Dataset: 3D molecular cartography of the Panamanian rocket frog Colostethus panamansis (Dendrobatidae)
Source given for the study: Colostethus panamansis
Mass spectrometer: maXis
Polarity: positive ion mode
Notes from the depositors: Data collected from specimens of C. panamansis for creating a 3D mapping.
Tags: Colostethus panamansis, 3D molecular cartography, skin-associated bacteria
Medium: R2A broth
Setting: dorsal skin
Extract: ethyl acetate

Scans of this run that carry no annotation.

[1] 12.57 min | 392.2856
moz = [280.1677, 336.2309, 281.1713, 376.2595, 293.1741, 337.2271, 158.0956, 377.2615, 293.2101, 348.2296, 367.2111, 278.1473, 263.1401, 173.1183]
I = [100, 78, 36, 35, 25, 23, 21, 21, 12, 12, 12, 11, 10, 10]

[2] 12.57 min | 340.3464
moz = [338.2857, 294.1679, 242.2409, 271.1679, 109.1023, 137.0714, 221.2302, 105.0301, 224.8287, 283.1179, 338.2091, 292.1522, 217.0834, 203.1371]
I = [100, 61, 49, 49, 48, 48, 48, 45, 43, 43, 43, 39, 38, 38]

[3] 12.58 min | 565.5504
moz = [282.2786, 310.3087, 283.2810, 309.3187, 281.2989, 327.3337, 308.2928, 562.5176, 311.3210, 300.3047, 563.2948, 209.0777, 328.3382, 147.1173]
I = [100, 98, 27, 22, 20, 18, 17, 15, 15, 12, 11, 10, 9, 9]

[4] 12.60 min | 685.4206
moz = [559.5063, 560.5161, 553.3373, 376.3197, 552.3316, 591.3039, 664.4570, 609.3954, 278.1398, 559.6118, 247.0195, 496.2823, 118.0838, 133.0854]
I = [100, 93, 70, 62, 59, 57, 50, 46, 43, 42, 41, 39, 36, 36]

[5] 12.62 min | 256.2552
moz = [212.1258, 125.0605, 182.1242, 157.0917, 214.2178, 213.1421, 218.1585, 130.1265, 173.1967, 127.0742, 102.0928, 241.1904, 140.0684, 155.0693]
I = [100, 27, 23, 21, 20, 19, 18, 17, 16, 16, 16, 15, 14, 14]

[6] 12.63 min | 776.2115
moz = [355.0697, 299.0617, 359.0291, 223.0633, 371.0982, 356.0706, 429.0898, 430.0907, 285.0116, 357.0645, 301.0572, 361.0318, 167.0559, 297.0838]
I = [100, 57, 41, 39, 39, 24, 24, 20, 19, 18, 14, 14, 11, 11]

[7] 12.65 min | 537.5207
moz = [282.2781, 283.2822, 299.3042, 281.2938, 310.3103, 254.2458, 300.3086]
I = [100, 18, 13, 11, 5, 5, 3]

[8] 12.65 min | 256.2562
moz = [212.1274, 210.1125, 147.0913, 213.1315, 212.1025, 102.0941, 136.0760, 193.1366, 112.0752, 118.0555, 136.1087, 163.1080, 216.1285, 113.0619]
I = [100, 60, 47, 44, 38, 34, 30, 26, 25, 25, 25, 24, 24, 23]

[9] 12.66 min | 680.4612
moz = [551.3271, 495.2649, 607.3897, 663.4496, 552.3342, 496.2657, 664.4581, 608.3950, 439.2005, 440.2086, 497.2722, 560.5109, 677.4158, 383.1373]
I = [100, 96, 86, 54, 37, 35, 30, 27, 18, 15, 7, 7, 7, 7]

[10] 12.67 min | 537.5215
moz = [282.2782, 283.2809, 281.2948, 299.3036, 254.2460, 310.3114, 300.3056]
I = [100, 16, 16, 13, 5, 4, 3]

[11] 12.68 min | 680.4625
moz = [551.3286, 495.2662, 607.3932, 663.4509, 552.3341, 496.2655, 608.3998, 664.4612, 439.2054, 440.2045, 609.4012, 383.1401, 559.5161, 665.4601]
I = [100, 87, 68, 45, 35, 31, 27, 18, 16, 11, 7, 7, 6, 5]

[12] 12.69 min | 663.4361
moz = [495.2635, 439.2015, 551.3311, 496.2722, 607.3937, 552.3380, 608.3958, 440.2109, 383.1445, 497.2753, 136.0532, 321.1655, 157.0195, 660.4851]
I = [100, 56, 54, 31, 26, 25, 17, 15, 12, 10, 9, 8, 7, 7]

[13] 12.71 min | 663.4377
moz = [495.2630, 551.3283, 439.2083, 496.2697, 608.3876, 663.4465, 552.3329, 607.3824, 383.1403, 327.0720, 661.3881, 136.0628, 440.1833, 329.2444]
I = [100, 71, 46, 34, 32, 26, 23, 17, 17, 15, 14, 12, 10, 9]

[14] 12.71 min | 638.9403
moz = [117.0917, 233.1712, 175.1313, 621.4144, 331.2048, 186.1196, 244.1586, 637.4254, 579.4196, 394.0962, 345.2238, 573.4584, 215.1038, 637.3430]
I = [100, 81, 67, 37, 28, 24, 22, 22, 20, 20, 20, 19, 19, 19]

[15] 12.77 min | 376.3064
moz = [137.0920, 285.0317, 194.0771, 213.1239, 317.2190, 249.1555, 119.0874, 149.0575, 223.0157, 159.1158, 352.2576, 271.1977]
I = [100, 76, 59, 59, 59, 58, 54, 53, 52, 48, 44, 40]

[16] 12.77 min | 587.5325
moz = [585.5279, 135.1193, 101.0575, 325.1492, 209.1132, 454.3430, 558.0217, 381.1662, 193.0792, 153.0549, 251.1193, 277.2800, 204.9810, 125.9903]
I = [100, 50, 49, 47, 37, 34, 34, 32, 31, 31, 30, 30, 29, 28]

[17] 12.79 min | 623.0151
moz = [540.0056, 558.0193, 477.9891, 560.5189, 475.9994, 393.9709, 415.9776, 351.9639, 413.9750, 331.9473, 559.5193, 541.0056, 290.9235, 621.1366]
I = [100, 40, 28, 26, 24, 20, 17, 15, 12, 10, 9, 7, 7, 7]

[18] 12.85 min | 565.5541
moz = [310.3100, 282.2791, 327.3315, 308.2936, 309.3271, 281.2882, 283.2853, 299.3030, 563.4379, 197.0734, 562.5290, 562.4376, 181.0808, 391.2959]
I = [100, 60, 27, 21, 20, 19, 18, 14, 12, 11, 11, 9, 8, 7]

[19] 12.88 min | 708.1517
moz = [357.0699, 361.0248, 356.0690, 358.0683, 223.0651, 431.0890, 299.0643, 373.0995, 374.0969, 355.0688, 359.0507, 372.0997, 301.0576, 371.1010]
I = [100, 50, 45, 43, 40, 37, 34, 33, 32, 30, 27, 27, 26, 23]

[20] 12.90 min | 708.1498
moz = [357.0653, 356.0721, 358.0643, 301.0595, 361.0254, 299.0607, 302.0598, 355.0692, 225.0434, 362.0270, 286.0110, 373.0940, 223.0625, 432.0873]
I = [100, 89, 78, 78, 60, 45, 45, 44, 41, 41, 38, 33, 31, 31]

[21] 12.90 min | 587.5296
moz = [585.5307, 153.0588, 103.0191, 251.1410, 532.4980, 122.0347, 269.1371, 309.3160, 285.2354, 211.0937, 483.3946, 389.3217, 255.1202, 410.2281]
I = [100, 30, 27, 22, 20, 20, 19, 19, 19, 18, 18, 17, 17, 17]

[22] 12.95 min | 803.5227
moz = [413.2654, 414.2697, 301.1397, 415.2722, 302.1415, 189.0166]
I = [100, 27, 12, 4, 3, 3]

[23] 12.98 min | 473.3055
moz = [361.1936, 305.1275, 362.1965, 417.2551, 249.0652, 306.1358, 471.3430, 413.2605, 209.0767, 414.2686, 116.0535, 318.2188, 245.0874, 97.0970]
I = [100, 44, 30, 20, 18, 15, 14, 10, 7, 6, 4, 4, 4, 4]

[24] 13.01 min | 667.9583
moz = [233.1728, 175.1362, 371.2406, 413.2805, 591.3020, 406.3357, 561.3532, 117.0878, 549.3159, 140.1123, 389.2570, 563.3773, 302.2065, 331.2640]
I = [100, 93, 58, 58, 57, 46, 45, 44, 41, 38, 38, 38, 37, 36]

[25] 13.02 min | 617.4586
moz = [559.5148, 615.5771, 560.5199, 615.4689, 209.0748, 213.1200, 557.4987, 144.1451, 231.1420, 251.0410, 557.5287, 175.0766, 139.0769, 233.0451]
I = [100, 53, 39, 4, 4, 3, 2, 2, 2, 2, 2, 2, 2, 2]

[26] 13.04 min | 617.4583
moz = [559.5152, 615.5775, 560.5201, 561.5352, 615.5067, 197.0730, 562.2013, 615.4723, 477.9899, 503.2992, 413.2690, 119.0837, 234.0130, 285.1193]
I = [100, 48, 28, 6, 5, 4, 3, 3, 3, 3, 3, 3, 3, 3]

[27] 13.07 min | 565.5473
moz = [282.2774, 310.3076, 281.2894, 327.3419, 311.3127, 562.5265, 283.2820, 299.3052, 309.3264, 328.3296, 308.2920, 191.1749, 235.0981, 477.2573]
I = [100, 73, 25, 24, 23, 22, 21, 17, 16, 11, 7, 6, 6, 6]

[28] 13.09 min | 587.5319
moz = [585.5364, 585.4771, 585.4399, 195.0986, 300.1055, 299.3052, 489.4230, 322.3112, 311.1452, 139.1128, 255.0780, 115.0794, 293.1446, 339.1076]
I = [100, 56, 41, 36, 31, 30, 29, 28, 28, 27, 27, 25, 25, 23]

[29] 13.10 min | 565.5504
moz = [282.2773, 310.3086, 311.3111, 309.3263, 281.2944, 283.2821, 327.3313, 211.0909, 563.3654, 308.2994, 193.1226, 299.3096, 562.4887, 284.0811]
I = [100, 63, 23, 22, 21, 14, 13, 9, 8, 8, 7, 6, 6, 6]

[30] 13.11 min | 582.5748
moz = [282.2780, 299.3044, 283.2824, 281.2947, 538.5358, 323.1567, 310.3025, 283.1400, 328.3239, 300.3060, 537.5425, 123.0438, 313.0346, 98.0704]
I = [100, 48, 25, 12, 12, 12, 11, 10, 8, 8, 8, 8, 7, 7]

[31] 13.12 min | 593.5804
moz = [310.3102, 327.3367, 311.3090, 309.3228, 328.3426, 338.0777, 379.2219, 295.1569, 206.1733, 247.1240, 319.2150, 156.9869, 533.2520, 115.0835]
I = [100, 31, 23, 10, 10, 6, 6, 6, 5, 5, 5, 5, 5, 5]

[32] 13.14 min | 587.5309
moz = [585.5299, 585.4404, 295.1148, 105.0681, 123.0390, 529.4197, 216.0455, 263.0926, 548.0232, 165.0554, 231.0588, 345.2314, 585.6508, 499.4325]
I = [100, 33, 29, 22, 21, 20, 19, 19, 19, 19, 19, 18, 17, 17]

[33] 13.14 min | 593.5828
moz = [310.3087, 309.3254, 327.3380, 311.3139, 120.0563, 358.1983, 123.0396, 248.9887, 381.2911, 591.3745, 297.1433, 299.3115, 367.2169, 328.3385]
I = [100, 27, 24, 18, 7, 7, 7, 6, 6, 6, 6, 6, 6, 6]

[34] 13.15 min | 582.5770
moz = [282.2799, 299.3057, 283.2814, 281.2940, 300.3102, 537.5410, 310.3170, 579.6533, 309.3169, 296.2964, 325.1277, 132.9888, 161.1024, 167.9707]
I = [100, 34, 24, 19, 11, 10, 8, 7, 7, 6, 6, 5, 5, 5]

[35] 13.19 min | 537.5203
moz = [282.2776, 283.2809, 281.2932, 299.3043, 310.3084, 300.3080, 254.2485, 284.2868]
I = [100, 25, 17, 14, 4, 4, 3, 3]

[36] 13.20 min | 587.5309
moz = [585.5272, 585.4868, 584.8931, 529.4655, 213.0825, 176.0624, 181.0927, 375.3115, 267.1369, 321.1430, 381.2926, 468.2179, 127.0775, 131.0109]
I = [100, 30, 25, 25, 24, 23, 23, 23, 23, 22, 20, 20, 20, 20]

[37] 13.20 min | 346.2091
moz = [264.1401, 265.1455, 135.0819, 141.0902, 187.1554, 250.1271, 264.0964, 255.2255, 287.1248, 177.1197, 267.1370, 288.1619, 299.2238, 179.1093]
I = [100, 13, 6, 5, 5, 4, 4, 4, 4, 4, 4, 3, 3, 3]

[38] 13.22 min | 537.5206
moz = [282.2779, 283.2804, 299.3045, 281.2937, 254.2454, 310.3073, 284.2879, 300.3088]
I = [100, 23, 17, 13, 5, 4, 3, 3]

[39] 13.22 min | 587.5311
moz = [585.5328, 584.4065, 197.0060, 162.0239, 307.2943, 440.2879, 211.0920, 301.2079, 331.1195, 232.1994, 375.2793, 527.4207, 169.0554, 377.0786]
I = [100, 29, 27, 26, 25, 23, 22, 22, 22, 22, 21, 21, 21, 21]

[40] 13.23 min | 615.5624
moz = [559.5156, 560.5178, 299.0556, 385.4352, 356.0755, 252.1687, 222.0866, 283.2610, 293.1382, 208.0662, 301.0609, 226.9921, 317.0498, 297.1643]
I = [100, 28, 10, 8, 5, 4, 4, 4, 4, 4, 4, 4, 4, 3]

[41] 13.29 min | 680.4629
moz = [551.3266, 495.2638, 607.3925, 663.4491, 608.3923, 439.2042, 552.3311, 664.4575, 496.2721, 440.2014, 609.3947, 553.3349, 227.1990, 665.4527]
I = [100, 96, 77, 45, 38, 26, 25, 24, 23, 7, 7, 6, 6, 5]

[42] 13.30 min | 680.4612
moz = [551.3270, 495.2641, 607.3909, 663.4565, 496.2668, 608.3889, 552.3311, 439.2006, 664.4588, 440.2065, 609.3998, 497.2735, 553.3375, 665.4513]
I = [100, 93, 76, 41, 34, 31, 29, 23, 22, 6, 6, 6, 5, 3]

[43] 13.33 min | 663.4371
moz = [495.2655, 551.3289, 439.2012, 496.2648, 607.3874, 552.3268, 383.1353, 608.3975, 440.2026, 497.2819, 553.3287, 363.1838, 384.1450, 307.1022]
I = [100, 52, 47, 41, 26, 19, 12, 11, 10, 4, 4, 4, 3, 3]

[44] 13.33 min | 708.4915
moz = [551.3280, 607.3892, 663.4506, 495.2617, 552.3307, 608.3948, 664.4567, 439.1986, 496.2666, 609.4003, 440.2039, 553.3348, 665.4824, 686.4272]
I = [100, 76, 62, 61, 43, 29, 27, 22, 20, 9, 7, 5, 4, 4]

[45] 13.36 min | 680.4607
moz = [495.2641, 551.3259, 607.3892, 663.4521, 552.3300, 496.2684, 608.3909, 664.4567, 439.2008, 665.4537, 553.3307, 440.2042, 383.1412, 609.3966]
I = [100, 98, 71, 45, 30, 29, 26, 20, 19, 7, 6, 6, 6, 6]

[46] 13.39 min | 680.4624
moz = [495.2652, 551.3274, 607.3906, 663.4531, 552.3304, 439.2029, 608.3934, 496.2687, 664.4559, 553.3387, 440.2091, 497.2718, 609.3984, 383.1405]
I = [100, 82, 75, 36, 35, 27, 27, 27, 16, 7, 7, 6, 5, 5]

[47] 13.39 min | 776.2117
moz = [355.0689, 299.0633, 371.1013, 359.0289, 223.0637, 285.0084, 356.0689, 357.0686, 373.0923, 429.0878, 300.0612, 361.0293, 225.0441, 297.0816]
I = [100, 73, 72, 63, 39, 34, 34, 33, 26, 26, 22, 19, 16, 16]

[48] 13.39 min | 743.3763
moz = [685.4329, 686.4457, 687.4461, 741.5229, 246.1147, 256.1927, 260.2612, 345.0107, 741.6588, 352.0875, 559.5099, 147.0981, 202.0806, 155.1054]
I = [100, 50, 10, 7, 5, 5, 5, 5, 5, 5, 5, 5, 5, 4]

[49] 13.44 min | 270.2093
moz = [225.1588, 168.1010, 207.1490, 226.1581, 167.1177, 140.1055, 98.0606, 126.0890, 227.1781, 169.0845, 122.1009, 141.1088, 112.0742, 224.1335]
I = [100, 34, 34, 31, 29, 22, 19, 12, 7, 6, 6, 5, 4, 4]

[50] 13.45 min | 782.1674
moz = [357.0679, 355.0707, 356.0685, 361.0239, 223.0621, 299.0598, 358.0676, 225.0422, 359.0232, 167.0574, 300.0621, 285.0081, 360.0320, 431.0903]
I = [100, 88, 64, 63, 56, 54, 47, 42, 39, 38, 37, 34, 31, 30]

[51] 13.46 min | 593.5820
moz = [310.3092, 311.3120, 309.3233, 327.3351, 593.5897, 328.3294, 282.2819, 338.3494, 123.0475, 194.1317, 135.1048, 334.2592, 283.2795, 194.0905]
I = [100, 32, 26, 17, 5, 5, 3, 3, 3, 2, 2, 2, 2, 2]

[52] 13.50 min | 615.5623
moz = [559.5130, 560.5228, 179.1037, 559.4536, 434.1881, 194.0831, 613.5034, 209.0740, 559.4072, 613.5651, 285.1041, 196.8661, 125.0189, 409.2415]
I = [100, 24, 6, 6, 6, 6, 5, 5, 5, 5, 5, 5, 5, 5]

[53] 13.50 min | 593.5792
moz = [310.3091, 311.3155, 327.3346, 309.3239, 294.1334, 328.3409, 339.3593, 537.2406, 399.1682, 171.1175]
I = [100, 21, 20, 12, 3, 2, 2, 2, 2, 2]

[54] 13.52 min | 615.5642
moz = [559.5156, 560.5126, 613.5419, 280.2148, 253.1028, 561.5210, 169.0449, 237.1050, 154.0503, 397.2771, 487.0275, 559.4630, 519.2914, 313.1883]
I = [100, 23, 12, 9, 8, 7, 6, 6, 6, 5, 5, 5, 5, 5]

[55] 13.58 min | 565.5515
moz = [282.2784, 310.3095, 327.3365, 309.3247, 283.2811, 281.2965, 300.3043, 311.3138, 299.3046, 328.3381, 563.3811, 151.0845, 132.9902, 261.0708]
I = [100, 91, 24, 22, 20, 14, 13, 13, 12, 10, 8, 7, 6, 6]

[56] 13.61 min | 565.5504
moz = [310.3095, 282.2789, 283.2811, 281.2950, 299.3072, 311.3127, 309.3266, 562.5526, 308.2914, 327.3414, 138.1146, 234.1338, 95.0877, 308.1720]
I = [100, 100, 35, 28, 20, 17, 13, 11, 10, 10, 9, 7, 7, 7]

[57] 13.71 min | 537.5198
moz = [282.2783, 283.2824, 299.3036, 281.2932, 254.2473, 310.3100, 300.3061, 284.2827]
I = [100, 19, 17, 16, 5, 5, 3, 2]

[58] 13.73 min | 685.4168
moz = [359.0284, 355.0710, 239.0939, 225.0422, 429.0891, 341.0196, 167.0544, 360.0228, 266.9978, 299.0723, 361.0328, 356.0688, 286.0059, 430.1092]
I = [100, 50, 46, 38, 37, 30, 28, 27, 24, 23, 23, 22, 22, 20]

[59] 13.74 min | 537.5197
moz = [282.2779, 299.3030, 283.2819, 281.2927, 254.2498, 300.3063, 310.3111, 284.2901]
I = [100, 22, 17, 12, 4, 3, 3, 3]

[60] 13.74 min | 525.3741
moz = [299.1944, 300.1972, 271.1661, 282.2802, 523.6006, 522.5936, 469.2111, 269.2652, 129.1071, 100.0767, 211.0895, 253.1048, 221.0814, 203.0454]
I = [100, 17, 13, 12, 8, 7, 6, 6, 5, 5, 5, 5, 4, 4]

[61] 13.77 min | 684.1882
moz = [359.0253, 355.0685, 429.0879, 299.0580, 223.0610, 608.3934, 419.9868, 400.9870, 285.0074, 418.9804, 559.5049, 430.0930, 137.0580, 225.0416]
I = [100, 64, 56, 34, 31, 25, 23, 23, 21, 21, 21, 19, 19, 18]

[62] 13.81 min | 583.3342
moz = [299.1967, 282.2796, 525.3856, 526.3931, 300.1973, 283.2846, 537.5306, 301.2066, 435.2263, 254.2514, 469.2035, 271.1654, 281.3059, 137.0634]
I = [100, 67, 50, 28, 24, 15, 12, 10, 9, 8, 8, 8, 8, 7]

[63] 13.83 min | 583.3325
moz = [299.1947, 282.2799, 299.3035, 525.3865, 537.5349, 197.0783, 254.2471, 300.1947, 271.1641, 469.1919, 264.1407, 149.1313, 581.3690, 281.1288]
I = [100, 40, 29, 19, 16, 10, 8, 8, 8, 7, 7, 7, 7, 6]

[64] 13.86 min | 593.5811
moz = [310.3091, 309.3282, 327.3382, 311.3103, 299.1951, 282.2785, 479.2460, 284.3108, 101.0753, 237.1149, 253.1012, 251.1395, 255.2294, 451.3197]
I = [100, 47, 43, 40, 36, 14, 11, 10, 10, 9, 8, 8, 8, 7]

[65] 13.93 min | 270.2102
moz = [225.1583, 167.1180, 168.1029, 140.1060, 226.1454, 98.0614, 207.1523, 230.1404, 169.0838, 112.0760, 231.1191, 96.0801, 224.1257, 228.1510]
I = [100, 46, 44, 29, 23, 18, 16, 14, 13, 10, 8, 7, 7, 7]

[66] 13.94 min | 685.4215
moz = [559.5137, 251.0339, 561.5194, 363.1349, 132.9954, 412.1945, 560.5378, 196.0787, 339.1638, 110.0681, 294.1017, 235.1328, 321.1306, 430.0866]
I = [100, 41, 30, 27, 26, 24, 24, 23, 22, 21, 21, 20, 20, 20]

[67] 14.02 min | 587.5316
moz = [585.5374, 175.0332, 300.1148, 584.5001, 216.9199, 264.8526, 259.0921, 219.0565, 585.4676, 131.0066, 132.9919, 364.9537, 469.2099, 206.0527]
I = [100, 44, 43, 43, 42, 40, 40, 33, 33, 32, 31, 31, 30, 29]

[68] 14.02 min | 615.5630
moz = [559.5240, 613.5517, 560.5162, 216.9225, 158.9615, 218.9168, 256.8187, 131.0101, 612.4179, 164.0699, 177.0503, 516.3307, 351.0011, 310.8934]
I = [100, 29, 28, 23, 18, 15, 14, 13, 11, 11, 11, 11, 11, 10]

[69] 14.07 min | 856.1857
moz = [357.0693, 356.0681, 355.0672, 285.0064, 216.9255, 359.0276, 358.0722, 297.0769, 299.0600, 373.0976, 374.0894, 286.0074, 430.0943, 371.1056]
I = [100, 93, 62, 59, 49, 42, 40, 37, 35, 34, 30, 28, 24, 24]

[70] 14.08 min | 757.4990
moz = [226.9482, 691.5159, 352.8972, 420.8835, 755.5494, 186.1277, 488.8753, 430.9164, 346.8608, 688.9824, 216.9232, 352.9986, 233.1707, 217.1000]
I = [100, 49, 47, 43, 37, 33, 25, 22, 21, 20, 20, 20, 20, 18]

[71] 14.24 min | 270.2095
moz = [225.1601, 168.1009, 207.1472, 140.1075, 167.1177, 226.1613, 126.0912, 98.0594, 169.0813, 179.1204, 169.1046, 141.1087, 140.0690, 107.0637]
I = [100, 57, 19, 18, 15, 13, 11, 7, 6, 5, 4, 3, 3, 2]

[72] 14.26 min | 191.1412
moz = [164.0607, 126.0894, 146.0849, 121.0649, 148.0736, 129.1029, 112.0931, 103.1271, 176.0794, 181.1046, 118.0753, 162.0936, 135.0987, 132.0763]
I = [100, 87, 60, 48, 40, 39, 36, 36, 34, 33, 33, 30, 29, 29]

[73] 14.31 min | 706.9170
moz = [341.2050, 454.2899, 212.1650, 567.3734, 219.1334, 184.1694, 455.2930, 568.3782, 610.3563, 342.2122, 426.2947, 243.1327, 695.4393, 355.2361]
I = [100, 65, 62, 37, 34, 20, 14, 13, 12, 11, 11, 9, 9, 9]

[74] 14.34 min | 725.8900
moz = [673.3882, 341.2044, 212.1623, 717.3995, 716.9044, 659.3874, 602.8397, 555.8035, 603.3530, 454.2882, 673.8877, 556.3094, 184.1682, 560.2963]
I = [100, 99, 76, 69, 69, 63, 62, 59, 51, 49, 42, 42, 37, 33]

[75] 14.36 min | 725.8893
moz = [673.3829, 555.8080, 717.4081, 341.2046, 212.1631, 184.1678, 673.8845, 602.8505, 659.3904, 716.9013, 659.8923, 603.3463, 717.8951, 556.3074]
I = [100, 95, 85, 81, 78, 75, 73, 63, 63, 63, 62, 53, 52, 45]

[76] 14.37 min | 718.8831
moz = [548.8018, 709.9007, 341.2065, 666.3794, 602.8480, 212.1663, 710.3904, 652.3858, 603.3585, 666.8741, 675.3821, 616.8524, 549.2904, 219.1372]
I = [100, 86, 76, 57, 53, 50, 48, 44, 41, 38, 35, 35, 35, 32]

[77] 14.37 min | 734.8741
moz = [212.1639, 341.2093, 569.2893, 569.7885, 683.3806, 184.1683, 682.8776, 682.3670, 625.8325, 219.1394, 629.3265, 668.3691, 556.3011, 525.7701]
I = [100, 60, 51, 51, 49, 47, 42, 42, 41, 34, 33, 29, 29, 28]

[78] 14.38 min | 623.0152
moz = [540.0046, 558.0197, 393.9682, 477.9883, 475.9952, 413.9760, 455.9866, 415.9751, 331.9535, 541.0057, 351.9574, 311.9473, 457.9838, 267.9427]
I = [100, 42, 31, 28, 25, 17, 15, 15, 13, 11, 8, 7, 6, 6]

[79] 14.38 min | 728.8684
moz = [725.9062, 726.4084, 726.9108, 717.4057, 659.3870, 603.3486, 673.3916, 716.9014, 555.8076, 673.8802, 212.1634, 341.2082, 184.1690, 602.8479]
I = [100, 83, 54, 10, 10, 10, 9, 9, 8, 8, 7, 7, 6, 5]

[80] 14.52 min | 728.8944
moz = [725.9083, 726.4149, 726.9123, 556.3052, 682.3875, 555.8057, 717.4064, 727.3911, 616.8392, 545.8007, 560.3027, 673.8918, 683.8753, 659.3772]
I = [100, 58, 46, 13, 11, 11, 10, 10, 9, 8, 7, 7, 7, 7]

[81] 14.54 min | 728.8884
moz = [726.4114, 725.9069, 726.9067, 659.8839, 560.2950, 616.8440, 674.3842, 602.8361, 212.1604, 184.1680, 553.2885, 404.2114, 556.8060, 603.8550]
I = [100, 77, 48, 13, 11, 8, 8, 8, 8, 7, 6, 6, 5, 5]

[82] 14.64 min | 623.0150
moz = [540.0053, 477.9903, 558.0159, 393.9683, 455.9859, 331.9542, 475.9911, 413.9781, 415.9717, 541.0112, 351.9603, 269.9371, 289.9415, 373.9649]
I = [100, 38, 33, 24, 22, 20, 20, 15, 15, 10, 9, 8, 7, 7]

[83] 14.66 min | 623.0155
moz = [540.0049, 477.9900, 558.0178, 393.9711, 475.9941, 455.9860, 413.9741, 351.9605, 541.0082, 331.9545, 415.9722, 289.9409, 290.9271, 309.9497]
I = [100, 35, 32, 23, 21, 20, 15, 12, 12, 12, 11, 8, 7, 6]

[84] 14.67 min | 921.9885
moz = [622.0184, 740.6736, 582.1931, 370.0162, 424.5180, 575.9438, 616.4644, 749.2912, 818.6492, 335.2276, 791.1580, 639.8088, 698.6793, 725.6968]
I = [100, 60, 55, 50, 48, 46, 42, 40, 40, 39, 38, 37, 37, 36]

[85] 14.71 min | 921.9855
moz = [677.9705, 622.0248, 602.6904, 554.7640, 179.1422, 620.7274, 887.0217, 505.2568, 783.4062, 784.2477, 766.0842, 773.0039, 163.0549, 798.9732]
I = [100, 92, 91, 85, 78, 74, 72, 64, 64, 60, 59, 59, 58, 58]

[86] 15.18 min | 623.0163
moz = [540.0050, 477.9890, 558.0160, 393.9696, 475.9922, 455.9856, 415.9717, 413.9786, 541.0082, 331.9543, 351.9579, 289.9425, 457.9830, 478.9849]
I = [100, 45, 29, 25, 22, 19, 17, 17, 14, 11, 10, 7, 7, 6]

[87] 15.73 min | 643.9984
moz = [644.0037, 602.0189, 305.3546, 389.3731, 289.9443, 460.1216, 459.8844, 624.2600, 147.0019, 521.9086, 566.5610, 411.9780, 109.0250, 289.0203]
I = [100, 31, 9, 9, 8, 8, 7, 7, 7, 6, 6, 6, 6, 6]

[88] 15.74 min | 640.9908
moz = [602.0205, 574.7399, 500.2490, 259.9896, 575.8958, 622.0479, 397.8841, 597.9988, 603.0295, 132.0232, 344.9004, 319.0049, 578.7455, 575.2576]
I = [100, 33, 20, 19, 18, 18, 18, 17, 16, 16, 16, 15, 15, 15]

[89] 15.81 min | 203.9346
moz = [203.9375, 167.9158, 185.9277, 184.9544, 186.9291, 166.9448, 168.9214, 149.9091, 184.9111, 200.9719, 148.9008, 166.9056, 160.0871, 169.0555]
I = [100, 29, 20, 15, 14, 11, 11, 8, 8, 7, 6, 6, 5, 5]

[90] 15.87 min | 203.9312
moz = [168.9186, 167.9156, 185.9263, 186.9312, 150.9123, 184.9420, 149.9078, 166.9423, 132.9036, 166.9855, 130.9407, 109.0176, 130.9281, 134.0751]
I = [100, 81, 73, 49, 47, 44, 44, 39, 38, 25, 23, 22, 20, 20]

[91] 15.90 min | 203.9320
moz = [167.9184, 149.9018, 185.9273, 184.9515, 165.9223, 183.9131, 177.9144, 186.9157, 98.9299, 100.9579, 132.9037, 167.9904, 105.0338, 150.9207]
I = [100, 57, 50, 36, 22, 21, 21, 19, 17, 16, 16, 14, 13, 12]
